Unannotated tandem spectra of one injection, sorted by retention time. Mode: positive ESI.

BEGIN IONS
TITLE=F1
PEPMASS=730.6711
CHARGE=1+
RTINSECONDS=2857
183.9938 100
185.0049 15
284.3537 14
314.3863 8
337.3009 7
339.9187 35
340.8627 7
364.4446 10
387.4544 8
392.2936 10
589.6758 13
654.4154 9
670.5432 6
671.6117 14
672.6477 12
673.6841 11
674.4420 6
679.5483 6
695.6576 8
712.6274 57
713.6555 58
714.5796 9
END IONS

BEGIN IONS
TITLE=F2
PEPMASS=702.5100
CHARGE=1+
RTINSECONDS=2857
184.0595 93
314.3632 97
315.3745 100
316.3743 21
364.2937 3
503.4352 2
684.4991 6
685.6086 5
END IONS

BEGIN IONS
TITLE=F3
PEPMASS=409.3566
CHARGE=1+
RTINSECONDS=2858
99.1299 3
109.0873 3
111.0974 4
123.0482 7
125.0646 3
137.0567 4
149.1785 3
151.1786 3
153.1353 4
163.0930 3
165.1357 3
191.2236 4
205.1511 3
255.2978 3
333.3365 3
335.3932 8
349.4089 4
353.3435 6
373.4000 13
390.4211 7
391.3865 100
392.3668 9
END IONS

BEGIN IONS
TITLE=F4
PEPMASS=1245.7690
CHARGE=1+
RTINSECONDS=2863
556.5886 74
655.6259 36
696.5826 52
698.6042 29
710.0238 18
718.8490 22
771.0492 28
828.3999 19
843.6211 26
849.8510 36
881.9791 27
884.9869 33
953.9663 32
1090.6814 27
1111.6722 21
1127.3646 51
1161.3270 100
1209.9949 55
1214.0386 27
1227.7145 98
1228.4049 27
1229.0557 21
END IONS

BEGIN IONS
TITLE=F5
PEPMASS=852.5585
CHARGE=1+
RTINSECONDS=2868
215.0967 13
308.3065 18
353.2804 14
466.3345 18
472.3488 17
484.3661 27
495.3594 18
557.6109 20
597.3396 26
608.5370 13
638.7780 17
675.6493 19
692.7299 18
697.8158 14
737.7012 26
765.6044 40
772.6467 36
812.0607 14
816.7236 18
834.8042 100
835.6461 47
841.7288 14
END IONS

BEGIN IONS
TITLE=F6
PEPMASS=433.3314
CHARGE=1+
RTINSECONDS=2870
85.0895 23
99.1373 13
127.0692 40
141.0760 54
148.9867 44
149.8283 5
166.1790 4
167.1141 4
273.7702 3
275.1038 100
287.1378 3
289.1069 100
293.1979 25
307.2660 18
314.3789 3
319.0086 7
320.9256 30
323.0114 24
345.2435 4
397.4750 4
415.3787 36
416.3077 6
END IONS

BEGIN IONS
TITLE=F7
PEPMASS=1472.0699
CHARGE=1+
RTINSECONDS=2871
514.6528 12
515.5587 11
516.4613 6
638.5374 30
639.6038 27
640.5605 10
697.6577 100
698.6697 97
699.6071 66
700.6573 8
798.1410 3
879.6187 4
1002.5670 3
1032.2858 4
1115.9075 5
1118.0073 4
1322.7306 5
1355.0598 3
1374.3379 5
1428.3469 2
1463.6812 3
1472.0784 2
END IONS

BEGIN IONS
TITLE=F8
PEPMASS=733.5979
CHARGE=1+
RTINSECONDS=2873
184.0017 100
185.0196 17
455.4444 3
495.3259 4
496.4997 3
548.6143 5
550.5910 3
592.6038 5
630.0020 5
638.3274 4
657.5640 4
673.5494 3
674.5619 2
675.5718 8
677.4866 3
698.0353 3
699.9539 3
704.0751 4
715.6615 29
716.5615 20
END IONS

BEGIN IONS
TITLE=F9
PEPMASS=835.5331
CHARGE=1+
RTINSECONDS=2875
355.1163 6
356.1384 8
399.4424 9
455.2155 4
475.2909 44
479.2579 67
493.5889 7
497.3132 100
499.1846 5
553.4382 3
575.6346 15
597.2885 3
614.6659 7
636.4821 3
650.6865 5
748.7911 3
755.1675 4
761.7461 5
776.7141 15
799.6583 9
817.7024 56
818.7008 14
END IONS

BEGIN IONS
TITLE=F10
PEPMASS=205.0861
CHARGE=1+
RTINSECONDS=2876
68.9906 3
83.0156 3
99.0875 4
117.1125 3
119.0390 6
121.0351 15
134.0778 5
135.1519 19
136.1214 2
140.9747 11
143.1175 4
147.1032 3
148.9485 100
159.0575 3
161.1752 13
162.1853 3
163.2079 37
164.0957 3
177.0439 5
187.1494 62
188.0881 60
202.9767 3
END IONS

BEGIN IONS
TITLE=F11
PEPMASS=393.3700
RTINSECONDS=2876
137.1105 6
165.1271 7
179.1179 5
183.1642 7
207.1466 6
221.2760 5
225.1778 8
239.1893 9
249.2269 10
253.1843 10
263.2355 5
267.2220 11
281.2307 14
291.2578 6
295.2721 14
309.3189 18
323.2893 11
337.3096 8
347.3631 8
357.3807 15
375.4040 100
393.3754 6
END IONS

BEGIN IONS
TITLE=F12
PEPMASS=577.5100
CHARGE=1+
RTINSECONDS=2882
135.0708 8
219.2068 8
220.2344 9
237.2170 28
238.1862 28
239.2767 11
240.2867 9
247.2979 10
265.2530 37
266.2406 38
293.3070 8
319.3068 11
320.2836 16
321.2947 17
322.3397 15
339.3288 67
340.3358 100
341.2906 41
502.5148 20
503.5657 8
559.5599 43
560.5769 13
END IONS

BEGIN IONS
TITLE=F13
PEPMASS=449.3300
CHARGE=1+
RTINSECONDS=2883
99.1229 5
109.1467 7
141.1638 20
163.1843 8
167.0820 3
207.2253 4
221.2250 3
289.3163 12
290.2602 30
291.1918 31
305.3674 3
307.3027 12
308.3416 19
309.3094 31
371.3908 4
373.3828 4
375.2128 3
407.3066 3
413.4818 12
430.6830 6
431.5078 100
432.4048 6
END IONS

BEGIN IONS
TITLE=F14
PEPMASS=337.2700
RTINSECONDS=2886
95.1116 13
97.0784 6
109.0721 13
111.1453 4
121.1509 11
123.1186 10
133.1351 6
135.1059 8
137.1415 7
147.0912 6
149.1883 8
161.0894 10
163.1223 8
165.1286 20
173.1546 3
175.1685 9
177.2202 3
245.2353 100
247.3075 6
263.2732 29
301.3379 5
319.3303 35
END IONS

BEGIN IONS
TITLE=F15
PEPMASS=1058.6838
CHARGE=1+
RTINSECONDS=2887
512.3690 2
536.4950 3
554.6064 13
572.6580 100
573.6023 10
595.5078 3
700.8362 4
734.6345 26
735.5607 5
743.3541 3
817.8390 3
868.4550 4
895.0670 5
896.6896 52
942.7856 3
983.0925 4
996.8215 3
1000.5220 2
1014.9543 4
1040.9279 19
1049.6511 5
1058.6958 12
END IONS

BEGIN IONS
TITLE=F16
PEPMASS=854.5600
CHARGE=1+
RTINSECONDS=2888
297.3225 7
353.2677 7
436.2190 6
498.2755 16
507.2485 8
529.3805 8
594.5087 6
669.7469 27
715.8231 6
724.8562 6
737.9213 13
739.6722 8
767.7332 8
793.7769 10
795.6622 10
796.6228 27
808.8958 7
810.7374 6
819.2047 11
822.8822 6
836.6953 43
837.6572 100
END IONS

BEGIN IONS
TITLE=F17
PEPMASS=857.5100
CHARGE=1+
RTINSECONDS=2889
265.0264 2
283.0203 100
575.5791 41
597.5826 81
615.6039 7
839.8457 2
END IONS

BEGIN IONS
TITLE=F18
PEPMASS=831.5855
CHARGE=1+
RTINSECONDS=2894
184.0910 24
283.0121 66
337.3479 7
469.3824 8
471.3597 7
475.2629 8
490.4067 5
492.7100 7
493.4272 40
495.4237 37
549.6619 27
571.6009 41
589.5665 6
633.4561 6
646.7712 20
717.6233 4
771.7460 6
772.5978 5
773.5594 7
795.6927 5
813.6399 100
814.6035 7
END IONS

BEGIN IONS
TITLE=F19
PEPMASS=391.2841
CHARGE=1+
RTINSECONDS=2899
113.1131 29
148.9956 86
166.9707 21
251.1140 3
261.1087 22
279.1650 100
279.9471 2
335.2876 2
373.4113 13
END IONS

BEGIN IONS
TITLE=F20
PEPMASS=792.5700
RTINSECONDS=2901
121.0295 5
184.0734 100
217.2543 5
255.8317 7
257.7148 6
288.9599 6
373.0443 6
552.0959 5
756.6865 5
END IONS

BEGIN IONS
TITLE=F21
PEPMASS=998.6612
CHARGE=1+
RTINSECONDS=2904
325.3812 3
494.6991 30
511.2625 4
512.6022 100
513.7010 4
673.5320 4
674.6344 39
686.5636 4
689.7814 4
706.0618 4
742.8712 3
796.5416 4
836.0802 7
836.7798 43
850.8572 4
882.7429 6
890.6582 3
903.8259 4
939.9642 4
965.0950 5
980.8743 26
981.7977 6
END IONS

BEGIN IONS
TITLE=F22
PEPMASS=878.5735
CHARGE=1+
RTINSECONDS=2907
286.9254 100
423.3794 4
461.3049 3
476.4506 3
554.6674 6
597.4204 3
615.6346 4
623.4348 6
625.3942 3
699.6085 3
700.6302 3
784.6355 4
790.6317 3
792.5564 3
816.7849 3
818.6355 9
819.3082 4
820.5466 9
842.5240 3
848.7689 4
860.6488 33
861.6880 18
END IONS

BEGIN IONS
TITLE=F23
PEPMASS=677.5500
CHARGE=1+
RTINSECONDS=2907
125.0000 3
184.0735 100
185.0772 28
186.0778 13
END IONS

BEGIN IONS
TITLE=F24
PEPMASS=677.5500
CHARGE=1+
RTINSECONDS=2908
184.0663 100
185.0723 31
186.0750 13
555.5258 4
621.4681 4
659.6535 17
END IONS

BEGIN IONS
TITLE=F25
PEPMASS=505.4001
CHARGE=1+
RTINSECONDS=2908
137.1247 7
209.2386 5
245.1295 6
252.2953 8
264.2693 7
268.2557 6
300.3633 6
328.3292 76
334.3011 9
387.2497 6
402.3827 10
419.3893 6
433.1205 8
444.4185 6
447.4531 45
448.5511 15
451.1911 9
461.4059 6
465.4574 7
471.4421 15
488.4736 100
489.4312 19
END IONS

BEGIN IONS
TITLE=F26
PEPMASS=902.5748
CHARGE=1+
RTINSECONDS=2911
286.9282 10
300.9871 7
405.1781 7
456.5279 7
469.4732 7
603.6583 7
617.9266 6
642.5611 8
697.6989 6
717.8224 9
816.6782 6
817.6375 100
819.1350 9
842.6201 16
844.1443 10
844.8564 13
853.3186 6
867.6963 7
872.3119 9
884.6353 41
885.7736 16
887.9904 7
END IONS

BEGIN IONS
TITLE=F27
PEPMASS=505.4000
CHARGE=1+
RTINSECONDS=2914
193.1725 66
209.0590 59
255.2741 79
265.1682 67
274.0923 34
281.0024 60
319.3941 57
347.4116 41
363.3477 50
384.3708 47
404.3438 42
406.4378 82
411.3604 65
429.4302 46
434.2052 90
443.7239 39
449.4505 69
469.3731 62
475.4556 53
477.6606 77
488.4283 100
497.5210 81
END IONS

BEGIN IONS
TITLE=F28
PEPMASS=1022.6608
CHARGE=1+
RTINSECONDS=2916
518.6665 46
536.5746 51
564.4745 10
615.4898 11
680.8922 19
698.7996 12
768.6172 18
838.6469 15
842.9574 10
859.8312 58
860.9287 100
861.8779 34
874.7388 11
890.7141 11
895.6405 10
937.8385 30
946.9058 11
962.9943 13
987.2501 14
987.8955 17
1004.8815 78
1005.7882 22
END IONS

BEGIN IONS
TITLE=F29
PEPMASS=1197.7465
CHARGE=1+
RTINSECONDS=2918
406.0172 10
573.4756 13
582.6603 17
611.6984 10
621.9349 12
623.2937 24
641.5884 13
715.4922 10
743.9125 16
769.7307 15
806.5706 11
897.5754 12
903.4696 12
906.7819 9
934.8151 10
938.6776 43
1011.2872 11
1048.3119 10
1085.6796 15
1154.9512 46
1179.9705 100
1194.5568 15
END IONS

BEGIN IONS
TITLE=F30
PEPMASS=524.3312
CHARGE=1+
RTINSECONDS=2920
117.1377 10
131.0602 4
154.9132 5
167.0816 6
195.1145 4
207.1176 9
221.0605 12
233.2062 6
235.1206 6
239.2107 4
268.3166 9
286.2703 3
311.1184 13
325.2487 5
351.3520 10
401.3126 4
402.3388 5
429.2703 60
464.4292 5
489.4247 5
506.5742 100
507.4232 40
END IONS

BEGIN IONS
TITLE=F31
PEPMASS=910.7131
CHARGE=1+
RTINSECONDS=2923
439.4061 5
524.5266 6
575.6399 100
583.6730 5
606.5348 7
629.7319 5
648.7625 11
649.6672 10
650.7327 12
651.7192 7
668.6432 5
725.8195 4
791.8036 6
823.6444 5
835.7917 4
848.8671 4
852.8237 10
874.9231 5
875.6860 4
889.8794 4
892.7240 30
893.7488 15
END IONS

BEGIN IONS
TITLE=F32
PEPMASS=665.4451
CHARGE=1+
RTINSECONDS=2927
145.9890 4
146.9820 12
184.0735 100
185.0772 28
186.0777 24
209.0207 5
282.0879 5
345.0688 4
361.9862 5
428.7046 5
440.7180 4
495.2671 21
513.8950 4
541.4781 9
551.3293 30
607.3915 26
633.4438 4
END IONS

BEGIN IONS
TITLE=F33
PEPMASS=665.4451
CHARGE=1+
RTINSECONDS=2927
184.0352 48
185.1288 13
186.1518 7
311.1819 6
523.5606 6
540.6673 22
541.5836 71
548.5150 7
553.5247 8
589.4758 10
591.5303 8
605.7384 8
607.4326 100
608.6622 14
609.4843 75
621.5453 13
622.5136 22
629.6901 7
630.7052 17
646.7040 23
647.5965 81
648.5142 26
END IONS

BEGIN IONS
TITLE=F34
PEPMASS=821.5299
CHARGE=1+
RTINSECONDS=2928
337.3012 4
339.3202 4
359.3434 5
363.3459 2
365.3395 3
385.3704 5
387.3089 5
457.2830 100
458.1055 2
459.2924 60
460.3177 2
481.3518 2
482.4777 5
483.3279 97
485.2873 97
485.9549 5
803.6063 24
END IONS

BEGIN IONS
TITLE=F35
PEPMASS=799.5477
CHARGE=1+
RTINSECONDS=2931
184.0723 16
337.2530 14
339.3020 17
363.2751 11
365.3755 17
443.2766 7
447.3001 5
457.2598 9
461.2288 40
463.2414 3
475.2627 32
489.3197 4
627.5827 37
701.6580 21
707.5364 7
725.6230 8
740.5297 34
741.5422 4
743.4836 9
763.6582 10
781.6387 100
782.6373 6
END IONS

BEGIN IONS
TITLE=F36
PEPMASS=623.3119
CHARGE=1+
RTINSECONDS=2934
249.2705 3
267.2245 46
322.0128 27
371.1743 3
415.3773 2
567.3661 14
605.3219 23
606.3150 100
END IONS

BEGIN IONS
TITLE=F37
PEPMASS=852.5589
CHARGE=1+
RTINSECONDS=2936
184.0750 11
287.0236 6
388.4265 9
470.1933 9
472.2935 7
473.2260 6
496.2604 25
498.2822 10
534.5955 6
539.6492 7
592.5775 7
649.6980 9
737.6702 100
765.6586 6
778.6798 10
779.9203 6
781.6484 9
792.5665 13
793.6824 30
794.6396 10
834.5250 71
835.6071 17
END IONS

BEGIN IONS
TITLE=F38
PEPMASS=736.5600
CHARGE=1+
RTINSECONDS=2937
184.0999 73
185.1469 14
186.1356 8
207.2515 4
458.3077 5
475.3666 4
550.6021 13
551.7064 48
583.7139 5
595.7493 7
601.7732 7
617.6471 11
638.7284 9
642.7460 5
658.7311 10
660.8062 14
677.6211 15
678.6396 100
692.9021 7
701.7679 7
718.5747 54
719.5675 34
END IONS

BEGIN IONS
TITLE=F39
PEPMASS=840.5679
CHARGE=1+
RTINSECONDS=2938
184.0485 22
463.3185 29
475.4540 24
476.3312 13
477.3446 14
482.4861 10
485.3340 26
500.4232 11
501.3499 32
502.3295 34
504.3695 14
655.8186 100
725.8014 30
753.8885 12
769.7246 13
781.0601 10
781.7460 42
782.6331 18
787.6681 17
806.3947 11
822.6302 87
823.6805 27
END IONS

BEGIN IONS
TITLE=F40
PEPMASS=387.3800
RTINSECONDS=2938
83.0797 2
105.0930 14
109.1336 5
111.0870 6
123.0688 4
137.0982 4
139.1793 2
153.2002 2
249.2883 12
267.2844 100
351.3487 2
369.3367 11
END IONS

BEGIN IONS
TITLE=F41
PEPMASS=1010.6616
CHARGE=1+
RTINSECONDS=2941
441.3658 6
500.4013 6
506.5675 14
524.5020 14
564.5638 6
595.5778 7
636.5502 9
666.3599 6
668.5848 6
686.7462 17
811.7349 7
830.6420 7
848.5090 7
890.6403 6
925.7469 15
952.7402 6
966.7896 13
974.3656 10
975.9703 6
987.5482 6
992.6390 100
993.6720 26
END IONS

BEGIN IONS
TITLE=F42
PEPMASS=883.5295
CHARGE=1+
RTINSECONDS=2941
282.9883 84
601.5744 37
623.5774 100
624.5804 2
641.5865 8
865.7291 4
END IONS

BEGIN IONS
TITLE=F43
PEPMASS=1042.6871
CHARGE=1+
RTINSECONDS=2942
520.7513 2
538.5724 16
556.5657 100
557.5190 3
717.5903 3
718.6947 32
728.6307 3
879.9531 10
880.8087 46
1006.7717 4
1024.9316 12
END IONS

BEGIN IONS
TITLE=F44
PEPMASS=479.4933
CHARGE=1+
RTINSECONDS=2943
140.0922 100
141.1244 3
391.4351 3
406.4957 3
419.2967 4
421.3115 4
423.3469 7
433.4940 4
434.4243 4
443.4771 4
461.4564 45
462.4138 12
END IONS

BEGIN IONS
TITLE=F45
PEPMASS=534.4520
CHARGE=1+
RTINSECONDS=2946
221.1575 5
280.2796 10
295.1222 11
296.3107 4
303.3687 4
388.4190 7
389.4094 6
404.4499 6
413.0690 10
414.4167 5
447.5098 10
458.5348 5
473.9365 7
474.5502 6
476.5023 11
479.2947 21
489.3943 10
498.5502 7
499.6561 8
501.5467 4
516.5470 100
517.4734 21
END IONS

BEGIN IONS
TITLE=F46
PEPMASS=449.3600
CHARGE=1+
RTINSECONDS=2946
86.1122 15
87.1160 4
100.1205 11
113.0632 3
123.1634 4
141.1363 75
142.1367 70
143.1102 12
149.1296 5
289.1566 48
290.2099 97
291.1626 100
307.2524 10
308.2614 30
309.2268 34
391.4367 23
393.4247 5
407.4758 6
413.4649 8
417.4186 4
431.4458 81
432.4730 3
END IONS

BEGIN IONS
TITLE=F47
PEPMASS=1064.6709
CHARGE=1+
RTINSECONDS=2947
527.3243 4
902.7800 100
903.7750 58
END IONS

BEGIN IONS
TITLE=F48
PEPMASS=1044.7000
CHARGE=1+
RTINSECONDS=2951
538.5625 7
539.6671 20
540.6598 20
556.6248 67
557.6056 68
558.5983 84
700.7821 3
718.8574 4
719.5997 15
720.7223 36
721.6167 7
869.5913 3
880.9585 5
882.0397 43
882.7610 100
883.7733 42
960.3800 4
1026.7092 18
1027.6932 6
END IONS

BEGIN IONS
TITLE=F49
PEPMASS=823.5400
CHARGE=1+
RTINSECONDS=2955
120.9661 100
184.0734 21
195.0026 12
337.2727 8
338.2767 10
339.2895 44
340.2932 55
341.2957 27
363.2900 32
364.2927 48
365.2965 33
366.3095 9
385.2711 13
386.2752 20
387.2784 15
458.2366 8
459.2476 22
460.2520 33
461.2556 20
483.2481 23
484.2523 40
485.2553 32
END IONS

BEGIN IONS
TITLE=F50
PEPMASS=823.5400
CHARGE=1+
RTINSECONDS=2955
339.3443 4
340.3187 5
361.3208 4
365.3668 11
386.3530 7
387.2784 6
457.2984 7
458.3325 16
459.3163 54
460.2572 59
461.2856 43
483.4452 59
484.3050 100
485.2737 89
486.2879 20
487.3160 11
651.6501 10
678.6350 11
725.6469 7
764.7152 10
787.7474 5
805.6451 59
END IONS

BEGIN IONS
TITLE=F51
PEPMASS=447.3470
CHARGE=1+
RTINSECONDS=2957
85.0991 13
99.0419 12
141.0849 55
289.0594 100
307.1945 16
END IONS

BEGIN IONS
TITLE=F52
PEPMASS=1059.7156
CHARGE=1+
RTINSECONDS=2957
465.3752 22
529.2151 33
572.8508 28
573.7440 56
746.8137 21
777.5559 28
799.1079 27
895.7551 41
897.8303 51
898.9786 23
905.7931 20
907.7792 24
956.1173 21
958.0447 32
973.0936 22
985.0925 50
998.2681 22
999.7653 63
1024.5630 31
1038.3833 25
1041.8860 100
1042.9442 97
END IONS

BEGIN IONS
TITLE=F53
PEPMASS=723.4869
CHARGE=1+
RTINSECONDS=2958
146.9818 14
184.0734 69
185.0773 7
500.4841 2
540.4756 100
664.4676 44
END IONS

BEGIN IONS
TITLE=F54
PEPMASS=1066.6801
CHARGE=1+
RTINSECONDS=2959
347.0945 1
365.1058 2
509.1477 1
510.1499 1
527.1587 3
528.1618 2
741.5663 2
742.5723 1
902.6192 8
903.6212 49
904.6248 41
1066.6783 100
END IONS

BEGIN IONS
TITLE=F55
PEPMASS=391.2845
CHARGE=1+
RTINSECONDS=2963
71.0926 12
113.0913 35
149.0017 79
167.0029 16
251.1630 3
261.2533 15
279.1415 100
373.4160 12
END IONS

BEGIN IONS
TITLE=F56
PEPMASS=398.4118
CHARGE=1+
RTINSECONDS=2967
199.0922 4
299.2723 37
300.3192 2
325.2946 2
338.3359 15
339.3600 3
342.4257 9
356.4341 28
357.3522 3
370.4479 11
380.3934 100
381.3211 21
382.3040 3
END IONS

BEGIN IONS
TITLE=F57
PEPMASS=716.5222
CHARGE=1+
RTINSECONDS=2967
184.0648 100
554.5934 14
575.6409 5
657.4906 15
658.5852 3
698.6278 8
699.5770 3
END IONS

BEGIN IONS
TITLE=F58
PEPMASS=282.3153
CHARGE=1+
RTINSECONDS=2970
95.1145 8
114.1232 8
121.1142 11
135.1204 7
142.1521 26
149.1063 12
170.2227 22
177.1894 11
181.2201 8
191.2051 8
194.2018 9
197.1963 11
207.1375 20
212.1773 8
226.2379 15
236.1858 11
237.1983 13
240.2465 14
246.2758 10
247.2328 100
254.2475 26
264.1710 90
END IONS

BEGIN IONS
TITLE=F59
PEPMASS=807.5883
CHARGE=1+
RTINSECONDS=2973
184.0423 43
459.3724 22
469.3695 81
481.3097 10
495.4654 44
563.6133 10
564.5197 11
619.5106 10
620.4734 36
647.5320 41
648.5449 100
649.5695 34
653.6462 8
665.7065 18
675.6669 11
676.5391 26
677.5922 57
692.6223 10
693.6027 38
748.5757 25
761.7295 27
789.6469 73
END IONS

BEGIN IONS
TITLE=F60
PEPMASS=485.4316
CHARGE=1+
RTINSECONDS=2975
149.0883 6
201.2242 4
215.2426 4
233.2847 4
269.2323 4
296.2934 6
341.3970 7
354.3838 9
357.3464 5
359.2604 9
387.3801 17
411.9411 6
427.4534 14
429.4631 8
439.4636 8
441.4461 6
450.4734 5
457.5296 8
466.7441 46
467.4766 100
468.4773 37
477.5426 5
END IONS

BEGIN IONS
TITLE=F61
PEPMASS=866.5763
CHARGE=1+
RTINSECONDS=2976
287.0441 19
485.3151 27
489.4762 30
494.0666 15
552.8459 84
553.7922 92
606.5667 23
614.5316 19
659.6549 18
677.9071 14
681.6930 48
734.6688 16
751.7517 18
779.6206 23
791.0309 15
803.3185 18
806.6831 17
807.6093 30
808.6145 50
831.7089 23
848.6813 100
849.6478 42
END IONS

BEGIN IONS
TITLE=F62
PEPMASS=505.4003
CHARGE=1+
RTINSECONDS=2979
115.0047 20
178.9483 11
210.1779 15
219.2489 28
221.0974 33
247.2951 12
248.1425 12
252.1331 11
260.1806 17
281.1230 20
283.3158 53
293.3491 35
340.0557 19
377.2731 18
418.4217 25
431.4095 20
445.4368 24
460.1989 69
463.4474 18
469.9033 32
486.9826 100
488.4903 30
END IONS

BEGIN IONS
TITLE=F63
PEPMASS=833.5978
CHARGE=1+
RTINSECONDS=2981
184.0263 12
339.3876 10
355.0835 24
356.1078 28
469.3178 26
473.3857 6
481.3450 22
485.3879 14
495.3308 100
575.5237 10
576.6874 7
648.6691 13
673.6758 7
674.6511 25
702.6804 19
703.6165 8
731.5839 6
746.6970 9
775.6211 7
787.7120 6
815.7864 64
816.8083 9
END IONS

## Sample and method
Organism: Homo sapiens
Mass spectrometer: LTQ Orbitrap Velos
This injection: extract: MPLEx chloroform/methanol, lipid phase; treatment: mock infection; method: lipidomics, positive mode, LC-MS/MS, LTQ Orbitrap Velos; time: 36 h; material: primary human airway epithelial cells
Title: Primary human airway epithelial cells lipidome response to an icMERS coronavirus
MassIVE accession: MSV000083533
